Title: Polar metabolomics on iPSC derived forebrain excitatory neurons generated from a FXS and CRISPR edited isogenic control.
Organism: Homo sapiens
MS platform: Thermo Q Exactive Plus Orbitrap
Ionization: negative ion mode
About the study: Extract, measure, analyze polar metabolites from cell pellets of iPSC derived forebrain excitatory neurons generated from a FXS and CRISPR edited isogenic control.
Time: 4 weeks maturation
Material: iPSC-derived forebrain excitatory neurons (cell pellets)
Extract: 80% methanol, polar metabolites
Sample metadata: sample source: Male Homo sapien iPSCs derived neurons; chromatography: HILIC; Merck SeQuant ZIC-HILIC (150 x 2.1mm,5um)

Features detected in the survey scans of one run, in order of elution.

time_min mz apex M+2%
1.23 162.041 3.5e4 -
1.25 130.929 5.1e4 -
1.25 167.107 4.5e4 -
1.28 106.036 6.9e4 -
1.28 135.044 4.3e4 -
1.28 185.154 4.1e4 -
1.30 112.984 4.2e4 -
1.32 121.029 1.8e5 -
1.32 188.939 3.8e4 -
1.32 83.032 3.7e4 -
1.32 106.045 3.4e4 -
1.32 198.041 3.4e4 -
1.37 178.025 3.8e4 -
1.40 117.020 2.2e5 -
1.40 192.041 5.1e4 -
1.40 179.093 5.0e4 -
1.40 204.052 4.8e4 -
1.40 188.065 4.7e4 -
1.40 145.014 4.2e4 -
1.40 173.065 4.1e4 -
1.40 147.075 4.0e4 -
1.42 146.046 8.9e4 -
1.42 154.025 4.5e4 -
1.42 144.043 3.9e4 -
1.42 136.990 3.8e4 -
1.42 181.072 3.8e4 -
1.42 211.081 3.7e4 -
1.42 152.038 3.5e4 -
1.42 178.081 3.4e4 -
1.45 106.044 8.3e4 -
1.45 93.019 4.2e4 -
1.47 117.020 2.0e5 -
1.47 109.051 5.6e4 -
1.47 103.998 4.5e4 -
1.47 167.045 4.3e4 -
1.47 80.010 4.1e4 -
1.47 185.154 4.0e4 -
1.49 163.025 4.8e4 -
1.49 157.086 4.8e4 -
1.52 115.002 9.3e4 -
1.52 166.017 5.7e4 -
1.52 158.126 4.6e4 -
1.52 99.925 4.1e4 -
1.52 94.037 4.0e4 -
1.54 95.979 4.1e4 -
1.57 144.019 1.3e5 -
1.57 139.061 7.0e4 -
1.57 106.048 6.7e4 -
1.57 221.068 4.8e4 -
1.57 106.075 4.4e4 -
1.57 92.974 3.8e4 -
1.57 148.014 3.5e4 -
1.59 73.016 9.9e4 -
1.59 155.045 6.7e4 -
1.59 109.051 5.8e4 -
1.59 192.088 5.3e4 -
1.59 188.046 5.3e4 -
1.59 190.081 5.1e4 -
1.59 112.984 4.2e4 -
1.59 124.039 4.2e4 -
1.59 195.052 4.0e4 -
1.59 235.074 4.0e4 -
1.62 177.041 1.6e5 -
1.62 123.066 1.1e5 -
1.62 187.081 9.5e4 -
1.62 178.073 7.9e4 -
1.62 121.003 7.9e4 -
1.62 120.032 7.0e4 -
1.62 119.048 6.6e4 -
1.62 192.041 6.3e4 -
1.62 216.052 6.0e4 -
1.62 174.030 5.9e4 -
1.62 129.045 5.9e4 -
1.62 242.068 5.5e4 -
1.62 254.116 5.5e4 -
1.62 160.087 5.1e4 -
1.62 173.065 5.1e4 -
1.62 263.105 5.1e4 -
1.62 167.045 4.1e4 -
1.62 192.052 3.7e4 -
1.64 132.019 2.3e5 -
1.64 178.061 2.0e5 -
1.64 137.046 1.8e5 -
1.64 143.035 1.7e5 -
1.64 115.014 1.7e5 -
1.64 172.051 1.5e5 -
1.64 97.003 1.5e5 -
1.64 170.046 1.4e5 -
1.64 94.040 1.4e5 -
1.64 115.029 1.2e5 -
1.64 123.030 1.1e5 -
1.64 109.003 1.1e5 -
1.64 131.043 1.1e5 -
1.64 154.061 1.1e5 -
1.64 119.043 1.1e5 -
1.64 217.073 1.0e5 -
1.64 266.116 9.7e4 -
1.64 126.019 9.6e4 -
1.64 215.068 9.5e4 -
1.64 164.065 9.5e4 -
1.64 141.030 9.1e4 -
1.64 220.084 9.0e4 -
1.64 76.987 9.0e4 -
1.64 174.041 8.7e4 -
1.64 195.067 8.6e4 -
1.64 207.088 8.6e4 -
1.64 126.030 8.6e4 -
1.64 240.100 8.5e4 -
1.64 197.057 8.2e4 -
1.64 188.082 8.1e4 -
1.64 181.051 8.1e4 -
1.64 85.003 7.9e4 -
1.64 168.041 7.9e4 -
1.64 92.013 7.8e4 -
1.64 96.044 7.6e4 -
1.64 217.084 7.6e4 -
1.64 176.093 7.6e4 -
1.64 215.104 7.3e4 -
1.64 131.060 7.2e4 -
1.64 231.100 7.1e4 -
1.64 194.056 6.8e4 -
1.64 134.059 6.8e4 -
1.64 176.065 6.7e4 -
1.64 124.059 6.7e4 -
1.64 99.055 6.5e4 -
1.64 234.099 6.5e4 -
1.64 259.095 6.5e4 -
1.64 125.054 6.4e4 -
1.64 112.003 6.3e4 -
1.64 171.030 6.2e4 -
1.64 141.020 6.0e4 -
1.64 144.043 6.0e4 -
1.64 88.039 5.9e4 -
1.64 186.067 5.8e4 -
1.64 168.077 5.8e4 -
1.64 204.052 5.8e4 -
1.64 206.068 5.7e4 -
1.64 179.093 5.6e4 -
1.64 127.014 5.5e4 -
1.64 178.081 5.5e4 -
1.64 201.041 5.5e4 -
1.64 198.041 5.3e4 -
1.64 257.079 5.2e4 -
1.64 245.115 5.2e4 -
1.64 258.100 5.0e4 -
1.64 162.041 5.0e4 -
1.64 103.029 5.0e4 -
1.64 245.079 4.9e4 -
1.64 214.092 4.9e4 -
1.64 252.089 4.8e4 -
1.64 265.121 4.8e4 -
1.64 296.127 4.7e4 -
1.64 160.014 4.7e4 -
1.64 241.121 4.7e4 -
1.64 221.104 4.6e4 -
1.64 273.111 4.6e4 -
1.64 271.095 4.5e4 -
1.64 185.070 4.4e4 -
1.64 270.111 4.4e4 -
1.64 258.111 3.9e4 -
1.64 256.084 3.9e4 -
1.66 136.998 5.6e4 -
1.71 220.101 4.0e4 -
1.74 92.013 6.5e4 -
1.74 164.057 6.3e4 -
1.74 137.939 5.7e4 -
1.74 166.017 4.7e4 -
1.74 151.014 4.7e4 -
1.74 161.054 4.3e4 -
1.74 103.998 4.3e4 -
1.74 93.019 4.2e4 -
1.74 130.929 4.0e4 -
1.74 188.939 3.9e4 -
1.74 228.052 3.8e4 -
1.74 136.990 3.7e4 -
1.76 164.071 5.9e4 -
1.76 175.098 5.0e4 -
1.79 192.088 5.5e4 -
1.79 93.027 4.6e4 -
1.81 122.054 8.9e4 -
1.81 208.062 6.5e4 -
1.81 232.120 4.0e4 -
1.83 747.519 2.3e5 -
1.83 864.577 1.5e5 -
1.83 214.109 1.0e5 -
1.83 911.566 1.0e5 -
1.83 163.069 5.1e4 -
1.83 225.077 4.9e4 -
1.83 276.100 4.8e4 -
1.83 221.068 4.6e4 -
1.83 280.132 4.5e4 -
1.83 231.088 4.4e4 -
1.83 243.088 4.1e4 -
1.83 285.111 4.1e4 -
1.84 405.769 9.7e4 -
1.84 238.085 5.2e4 -
1.86 404.761 2.4e5 -
1.86 417.769 2.1e5 -
1.86 393.769 2.0e5 -
1.86 808.515 1.8e5 -
